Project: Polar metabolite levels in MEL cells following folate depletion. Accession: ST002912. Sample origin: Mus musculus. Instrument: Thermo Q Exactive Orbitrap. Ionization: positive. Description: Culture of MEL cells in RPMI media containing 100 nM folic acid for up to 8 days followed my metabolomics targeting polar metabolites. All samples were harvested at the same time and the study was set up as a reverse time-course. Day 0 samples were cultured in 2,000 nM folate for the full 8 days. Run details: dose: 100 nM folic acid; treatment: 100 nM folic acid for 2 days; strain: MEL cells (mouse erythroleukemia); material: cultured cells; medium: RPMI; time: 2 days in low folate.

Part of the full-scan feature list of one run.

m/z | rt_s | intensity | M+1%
281.135 | 440 | 9.3e4 | -
380.336 | 440 | 8.6e4 | -
287.196 | 440 | 8.5e4 | -
270.145 | 440 | 8.5e4 | -
316.211 | 440 | 8.4e4 | -
364.087 | 440 | 7.8e4 | -
432.280 | 440 | 7.7e4 | -
296.258 | 440 | 7.6e4 | -
253.103 | 440 | 7.5e4 | -
328.232 | 440 | 7.1e4 | -
336.326 | 440 | 7.1e4 | -
210.196 | 442 | 6.4e5 | -
221.017 | 442 | 5.5e5 | -
453.405 | 442 | 2.6e5 | -
290.134 | 442 | 2.3e5 | -
358.979 | 442 | 2.2e5 | -
262.091 | 442 | 1.6e5 | -
197.053 | 442 | 1.5e5 | -
359.254 | 442 | 1.5e5 | -
250.050 | 442 | 1.5e5 | -
326.017 | 442 | 1.4e5 | -
441.233 | 442 | 1.4e5 | -
289.103 | 442 | 1.2e5 | -
255.008 | 442 | 1.2e5 | -
398.228 | 442 | 1.2e5 | -
407.177 | 442 | 1.2e5 | -
328.161 | 442 | 1.0e5 | -
295.154 | 442 | 9.5e4 | -
530.275 | 442 | 9.3e4 | 18
428.300 | 442 | 8.8e4 | -
440.138 | 442 | 8.7e4 | -
400.243 | 442 | 8.6e4 | -
160.034 | 444 | 5.7e5 | -
116.027 | 444 | 4.2e5 | -
120.065 | 444 | 3.5e5 | -
501.389 | 444 | 2.7e5 | 9
257.124 | 444 | 2.3e5 | -
506.347 | 444 | 2.0e5 | 15
329.097 | 444 | 1.7e5 | 7
398.203 | 444 | 1.4e5 | -
384.187 | 444 | 1.2e5 | -
284.098 | 444 | 1.2e5 | -
326.195 | 444 | 1.2e5 | -
442.278 | 444 | 1.2e5 | -
264.106 | 444 | 1.1e5 | -
290.268 | 444 | 1.1e5 | -
292.284 | 444 | 1.1e5 | -
399.346 | 444 | 1.0e5 | -
314.096 | 444 | 9.8e4 | -
217.118 | 446 | 7.9e5 | -
228.086 | 446 | 7.0e5 | -
353.120 | 446 | 3.5e5 | -
343.258 | 446 | 3.4e5 | 6
115.493 | 446 | 3.0e5 | -
140.126 | 446 | 2.8e5 | -
384.144 | 446 | 2.7e5 | 6
292.113 | 446 | 2.4e5 | -
338.163 | 446 | 2.4e5 | -
205.003 | 446 | 2.3e5 | -
310.107 | 446 | 2.2e5 | -
71.073 | 446 | 2.0e5 | -
393.290 | 446 | 1.7e5 | -
332.331 | 446 | 1.4e5 | -
409.270 | 446 | 1.4e5 | -
426.247 | 446 | 1.4e5 | -
348.069 | 446 | 1.3e5 | -
344.227 | 446 | 1.3e5 | -
534.378 | 446 | 1.2e5 | 7
442.243 | 446 | 1.1e5 | -
350.327 | 446 | 1.1e5 | -
116.028 | 449 | 6.1e5 | -
116.112 | 449 | 5.6e5 | -
354.202 | 449 | 4.5e5 | -
116.082 | 449 | 4.5e5 | -
236.071 | 449 | 3.7e5 | -
195.044 | 449 | 2.1e5 | -
158.092 | 449 | 1.8e5 | -
269.081 | 449 | 1.6e5 | -
488.358 | 449 | 1.6e5 | -
457.111 | 449 | 1.4e5 | -
331.002 | 449 | 1.3e5 | -
292.142 | 449 | 1.0e5 | -
251.980 | 449 | 9.7e4 | -
315.227 | 449 | 9.1e4 | -
368.166 | 449 | 9.1e4 | -
138.053 | 451 | 8.7e5 | -
116.062 | 451 | 8.5e5 | -
189.123 | 451 | 7.9e5 | -
97.991 | 451 | 4.3e5 | -
778.513 | 451 | 3.0e5 | -
124.087 | 451 | 2.8e5 | -
245.113 | 451 | 2.5e5 | -
237.147 | 451 | 2.4e5 | -
213.054 | 451 | 2.4e5 | -
170.096 | 451 | 2.4e5 | -
232.092 | 451 | 1.6e5 | -
230.139 | 451 | 1.5e5 | -
378.132 | 451 | 1.5e5 | 8
439.100 | 451 | 1.2e5 | 12
455.170 | 451 | 1.2e5 | -
280.162 | 451 | 1.1e5 | -
444.161 | 451 | 1.0e5 | -
441.135 | 451 | 9.7e4 | -
290.268 | 451 | 9.7e4 | -
380.336 | 451 | 9.4e4 | -
347.155 | 451 | 9.2e4 | -
467.124 | 451 | 8.8e4 | -
424.363 | 451 | 8.2e4 | -
117.077 | 453 | 4.8e5 | -
444.308 | 453 | 1.4e5 | -
759.568 | 453 | 1.4e5 | -
514.313 | 453 | 1.0e5 | -
286.176 | 453 | 9.0e4 | -
454.407 | 453 | 8.7e4 | -
356.279 | 453 | 8.2e4 | -
285.199 | 453 | 7.8e4 | -
308.044 | 453 | 7.7e4 | -
467.384 | 453 | 7.7e4 | -
288.179 | 453 | 7.3e4 | -
412.233 | 453 | 7.1e4 | -
307.113 | 455 | 4.3e5 | 14
239.148 | 455 | 2.1e5 | -
156.149 | 455 | 1.8e5 | -
90.091 | 455 | 1.4e5 | -
405.151 | 455 | 1.1e5 | -
304.150 | 455 | 1.0e5 | -
307.122 | 455 | 9.4e4 | -
288.253 | 455 | 9.2e4 | -
452.393 | 455 | 8.9e4 | -
300.645 | 455 | 8.1e4 | -
284.205 | 455 | 8.1e4 | -
349.160 | 455 | 8.0e4 | -
310.310 | 455 | 7.3e4 | -
512.414 | 455 | 7.3e4 | -
336.310 | 455 | 7.2e4 | -
400.243 | 455 | 7.1e4 | -
130.159 | 458 | 7.1e5 | -
343.233 | 458 | 5.5e5 | 13
422.159 | 458 | 4.5e5 | 22
89.107 | 458 | 2.3e5 | -
233.914 | 458 | 2.3e5 | -
385.219 | 458 | 1.9e5 | 7
758.567 | 458 | 1.7e5 | -
186.196 | 458 | 1.5e5 | -
145.985 | 458 | 1.3e5 | -
292.141 | 458 | 1.3e5 | -
471.105 | 458 | 1.1e5 | -
228.232 | 458 | 9.2e4 | -
444.140 | 458 | 7.8e4 | -
158.117 | 458 | 7.4e4 | -
182.147 | 458 | 7.4e4 | -
274.201 | 458 | 7.3e4 | -
358.295 | 458 | 6.9e4 | -
229.154 | 460 | 8.4e5 | -
119.049 | 460 | 8.2e5 | -
147.044 | 460 | 6.6e5 | -
137.079 | 460 | 4.6e5 | -
194.117 | 460 | 4.4e5 | -
404.148 | 460 | 2.5e5 | -
204.063 | 460 | 2.5e5 | -
761.586 | 460 | 2.3e5 | -
235.913 | 460 | 2.3e5 | -
173.081 | 460 | 2.2e5 | -
156.075 | 460 | 2.1e5 | -
171.074 | 460 | 2.1e5 | -
127.076 | 460 | 2.0e5 | -
377.112 | 460 | 1.8e5 | 26
261.054 | 460 | 1.7e5 | -
183.078 | 460 | 1.7e5 | -
103.955 | 460 | 1.7e5 | -
144.096 | 460 | 1.6e5 | -
189.179 | 460 | 1.4e5 | -
185.165 | 460 | 1.3e5 | -
255.008 | 460 | 1.2e5 | -
121.065 | 460 | 1.2e5 | -
330.263 | 460 | 1.1e5 | -
185.184 | 460 | 1.1e5 | -
352.320 | 460 | 9.5e4 | -
220.037 | 460 | 9.0e4 | -
254.175 | 460 | 8.3e4 | -
274.257 | 460 | 8.1e4 | -
316.284 | 460 | 8.0e4 | -
744.587 | 460 | 7.1e4 | -
288.202 | 461 | 1.6e5 | -
428.275 | 461 | 1.2e5 | -
403.170 | 461 | 1.2e5 | 9
333.168 | 461 | 8.6e4 | -
104.070 | 462 | 7.8e5 | -
130.067 | 462 | 3.0e5 | -
184.073 | 462 | 2.3e5 | -
170.092 | 462 | 1.4e5 | -
143.081 | 462 | 1.3e5 | -
170.081 | 462 | 1.2e5 | -
192.118 | 462 | 1.2e5 | -
260.196 | 462 | 1.1e5 | -
194.113 | 462 | 1.1e5 | -
460.269 | 462 | 9.9e4 | -
114.111 | 462 | 8.4e4 | -
357.213 | 462 | 7.0e4 | -
112.087 | 462 | 6.8e4 | -
